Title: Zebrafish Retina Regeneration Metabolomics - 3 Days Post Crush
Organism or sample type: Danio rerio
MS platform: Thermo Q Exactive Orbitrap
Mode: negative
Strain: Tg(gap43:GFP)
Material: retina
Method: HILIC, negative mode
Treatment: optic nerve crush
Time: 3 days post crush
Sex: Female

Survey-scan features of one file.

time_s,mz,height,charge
213,160.931,1.2e5,-
214,176.038,2.4e5,-
214,312.970,2.3e5,-
214,236.971,1.3e5,-
215,134.864,9.9e5,-
215,126.030,4.8e5,-
215,390.105,2.2e5,-
216,84.008,1.3e6,-
216,524.279,2.7e5,-
216,315.894,1.1e5,-
216,227.129,1.1e5,-
217,178.017,2.1e6,1
217,318.052,1.3e6,1
217,169.011,2.7e5,-
217,98.024,2.5e5,-
217,110.035,2.2e5,-
217,197.007,2.1e5,-
217,227.004,1.8e5,-
217,193.033,1.5e5,-
217,167.016,1.2e5,-
218,101.060,1.6e6,-
218,138.987,7.5e5,-
218,144.967,2.3e5,-
218,205.942,1.7e5,-
218,180.956,1.5e5,-
218,127.000,1.5e5,-
218,276.932,1.3e5,-
219,179.038,2.5e5,-
220,238.913,2.2e6,-
220,161.935,2.0e6,1
220,145.050,1.7e6,1
220,411.109,1.2e6,1
220,435.153,9.5e5,1
220,255.089,8.4e5,1
220,375.132,7.7e5,1
220,237.917,4.7e5,-
220,142.924,4.7e5,-
220,172.957,4.1e5,-
220,239.913,3.8e5,-
220,136.107,3.0e5,-
220,463.148,2.3e5,-
220,232.925,2.2e5,-
220,157.944,2.1e5,-
220,120.034,1.7e5,-
220,542.158,1.5e5,-
220,493.068,1.4e5,-
220,224.004,1.4e5,-
220,286.105,1.3e5,-
220,236.919,1.3e5,-
220,336.899,1.3e5,-
220,310.903,1.1e5,-
222,204.942,1.5e6,-
222,105.016,1.3e6,-
222,121.030,7.5e5,-
222,203.946,6.5e5,-
222,104.020,5.1e5,-
222,265.944,3.9e5,-
222,234.976,3.6e5,-
222,226.083,3.5e5,-
222,203.056,3.4e5,-
222,235.974,3.0e5,-
222,119.016,2.9e5,-
222,137.990,1.9e5,-
222,156.998,1.7e5,-
222,147.066,1.7e5,-
222,156.912,1.4e5,-
222,258.922,1.1e5,-
223,216.854,8.7e5,-
223,167.836,3.7e5,-
223,169.833,3.0e5,-
223,330.920,2.6e5,-
223,155.873,1.4e5,-
223,332.917,1.1e5,-
223,282.920,1.1e5,-
224,217.854,1.9e5,-
224,164.983,1.7e5,-
225,626.348,6.1e5,1
225,223.977,5.5e5,-
225,140.993,5.4e5,1
225,200.960,5.0e5,1
225,195.906,4.8e5,1
225,262.061,3.8e5,-
225,150.886,3.1e5,-
225,168.041,3.0e5,-
225,263.950,2.9e5,-
225,152.883,2.7e5,-
225,152.939,2.3e5,-
225,139.997,2.2e5,-
225,199.964,2.1e5,-
225,192.911,1.9e5,-
225,225.974,1.6e5,-
225,119.946,1.3e5,-
226,132.899,9.2e5,-
226,208.048,8.8e5,-
226,153.868,4.7e5,-
226,192.052,4.3e5,-
226,194.032,2.9e5,-
226,194.068,2.8e5,-
226,155.865,2.8e5,-
226,275.104,2.7e5,-
